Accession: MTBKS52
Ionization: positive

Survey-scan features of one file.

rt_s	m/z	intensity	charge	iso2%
853	112.524	2.4e1	-	-
853	102.133	8.7e0	-	-
854	448.262	3.2e1	-	-
854	241.890	2.1e1	-	-
854	658.520	1.4e1	-	-
855	270.104	2.7e1	-	-
855	548.519	7.1e0	-	-
855	482.481	6.0e0	-	-
855	466.443	2.4e1	-	-
855	114.019	1.1e1	-	-
855	619.444	9.1e0	-	-
855	101.011	7.1e0	-	-
855	291.612	7.1e0	-	-
856	156.995	1.1e1	-	-
856	207.022	5.1e0	-	-
856	506.267	1.0e1	-	-
856	496.438	6.1e0	-	-
856	568.568	6.1e0	-	-
856	185.989	5.1e0	-	-
856	634.450	4.2e0	-	-
857	541.209	2.6e1	-	-
857	140.969	1.4e1	-	-
857	102.095	8.8e0	-	-
857	378.360	7.1e0	-	-
857	269.111	5.1e0	-	-
857	546.511	5.1e0	-	-
858	539.197	3.8e1	-	-
858	142.995	2.3e1	-	-
858	241.894	2.2e1	-	-
858	531.414	1.9e1	-	-
858	137.972	1.3e1	-	-
858	594.622	1.0e1	-	-
858	101.964	6.1e0	-	-
858	138.981	1.4e1	-	-
858	507.263	1.1e1	-	-
858	224.992	7.1e0	-	-
859	505.272	3.2e1	-	-
859	215.904	6.1e0	-	-
859	584.467	5.1e0	-	-
859	487.368	1.5e1	-	-
860	480.468	1.5e1	-	-
860	158.965	1.1e1	-	-
860	630.595	7.1e0	-	-
861	100.013	2.4e1	-	-
861	182.192	1.2e1	-	-
861	114.014	8.4e0	-	-
861	552.573	8.1e0	-	-
862	377.338	9.1e0	-	-
862	165.998	1.8e1	-	-
862	185.996	1.1e1	-	-
862	672.648	4.1e0	-	-
863	223.994	3.1e1	-	-
863	311.266	3.9e1	-	-
863	483.276	1.1e1	-	-
863	128.950	6.1e0	-	-
864	142.994	2.1e1	-	-
864	540.193	1.4e1	-	-
864	314.281	1.3e1	-	-
864	614.504	9.1e0	-	-
864	125.970	9.7e0	-	-
864	161.975	6.1e0	-	-
865	539.202	3.2e1	-	-
865	110.024	1.8e1	-	-
865	141.000	4.3e1	-	-
865	449.269	1.9e1	-	-
865	245.886	1.9e1	-	-
865	492.453	1.3e1	-	-
865	285.918	7.2e0	-	-
866	485.296	1.3e1	-	-
866	101.014	1.2e1	-	-
866	548.516	1.0e1	-	-
866	520.498	9.1e0	-	-
866	453.799	8.1e0	-	-
866	506.263	7.5e0	-	-
866	137.974	1.1e1	-	-
866	465.418	8.1e0	-	-
867	186.991	3.2e1	-	-
867	422.386	1.5e1	-	-
867	145.962	3.3e1	-	-
867	113.019	3.1e1	-	-
867	505.262	2.8e1	-	-
867	101.511	1.8e1	-	-
867	456.464	7.1e0	-	-
867	672.529	5.1e0	-	-
868	311.264	2.6e1	-	-
868	245.891	2.5e1	-	-
868	101.076	2.0e1	-	-
868	664.671	5.1e0	-	-
868	406.293	5.1e0	-	-
868	399.313	1.2e1	-	-
869	156.988	1.2e1	-	-
869	112.973	5.9e0	-	-
870	286.917	1.1e1	-	-
870	604.597	1.1e1	-	-
870	311.269	3.8e1	-	-
870	466.272	3.0e1	-	-
870	142.994	2.0e1	-	-
870	685.141	8.7e0	-	-
870	140.959	8.4e0	-	-
871	492.467	1.7e1	-	-
871	101.970	6.1e0	-	-
871	170.097	5.1e0	-	-
871	103.962	5.1e0	-	-
871	313.922	1.1e1	-	-
871	520.502	8.1e0	-	-
871	558.497	6.1e0	-	-
872	676.682	5.1e0	-	-
872	270.098	2.1e1	-	-
872	101.011	1.1e1	-	-
872	588.559	8.1e0	-	-
872	540.572	7.1e0	-	-
873	138.983	1.3e1	-	-
873	562.530	8.1e0	-	-
873	638.649	4.1e0	-	-
873	636.648	9.0e0	-	-
874	504.444	1.1e1	-	-
874	562.559	1.1e1	-	-
874	146.986	1.1e1	-	-
874	540.201	1.5e1	-	-
874	482.467	1.4e1	-	-
874	485.297	1.3e1	-	-
874	634.632	1.0e1	-	-
874	101.016	1.0e1	-	-
874	537.533	8.1e0	-	-
874	651.682	5.1e0	-	-
875	467.274	1.8e1	-	-
875	606.604	1.0e1	-	-
875	256.273	3.4e1	-	-
875	541.201	2.4e1	1	-
875	494.484	1.5e1	-	-
875	606.622	1.2e1	-	-
875	290.613	9.1e0	-	-
875	285.914	7.0e0	-	-
875	433.238	5.1e0	-	-
876	600.566	8.1e0	-	-
876	590.578	1.2e1	-	-
877	245.894	3.0e1	-	-
877	101.970	7.1e0	-	-
877	102.132	1.4e1	-	-
877	672.653	6.1e0	-	-
877	551.560	5.1e0	-	-
878	314.283	1.4e1	-	-
878	113.968	1.4e1	-	-
878	578.207	9.1e0	-	-
878	223.999	3.6e1	-	-
878	256.268	3.4e1	-	-
878	578.565	1.4e1	-	-
878	449.266	1.2e1	-	-
878	102.511	6.1e0	-	-
878	725.386	4.1e0	-	-
879	311.262	2.7e1	-	-
879	313.907	2.3e1	-	-
879	142.998	1.8e1	-	-
879	183.964	9.1e0	-	-
879	659.286	1.9e1	-	-
879	602.566	1.5e1	-	-
879	552.556	1.5e1	-	-
879	639.157	1.5e1	-	-
879	103.963	8.1e0	-	-
879	737.369	7.1e0	-	-
879	467.436	5.1e0	-	-
880	634.654	1.5e1	-	-
880	478.456	1.0e1	-	-
880	178.992	5.1e0	-	-
880	639.319	1.5e1	-	-
880	636.313	1.4e1	-	-
880	125.974	1.2e1	-	-
880	338.343	1.1e1	-	-
881	682.363	1.0e1	-	-
881	282.918	9.1e0	-	-
881	505.470	5.1e0	-	-
881	466.264	2.3e1	-	-
881	102.093	1.0e1	-	-
881	180.979	6.1e0	-	-
882	138.983	1.5e1	-	-
882	595.600	6.1e0	-	-
882	472.509	5.1e0	-	-
882	186.988	4.2e1	-	-
882	114.017	1.2e1	-	-
882	157.001	8.1e0	-	-
882	273.180	6.0e0	-	-
883	650.641	1.2e1	-	-
883	145.960	2.9e1	-	-
883	241.891	2.2e1	-	-
883	165.992	1.6e1	-	-
883	590.572	1.4e1	-	-
883	616.586	1.2e1	-	-
883	124.967	5.1e0	-	-
884	101.074	3.0e1	-	-
884	311.269	2.9e1	-	-
884	604.590	1.8e1	-	-
884	564.550	1.4e1	-	-
884	512.522	1.2e1	-	-
884	101.972	6.5e0	-	-
884	562.545	1.6e1	-	-
884	497.483	7.8e0	-	-
884	185.997	7.1e0	-	-
885	508.486	1.9e1	-	-
885	618.602	1.7e1	-	-
885	520.514	1.7e1	-	-
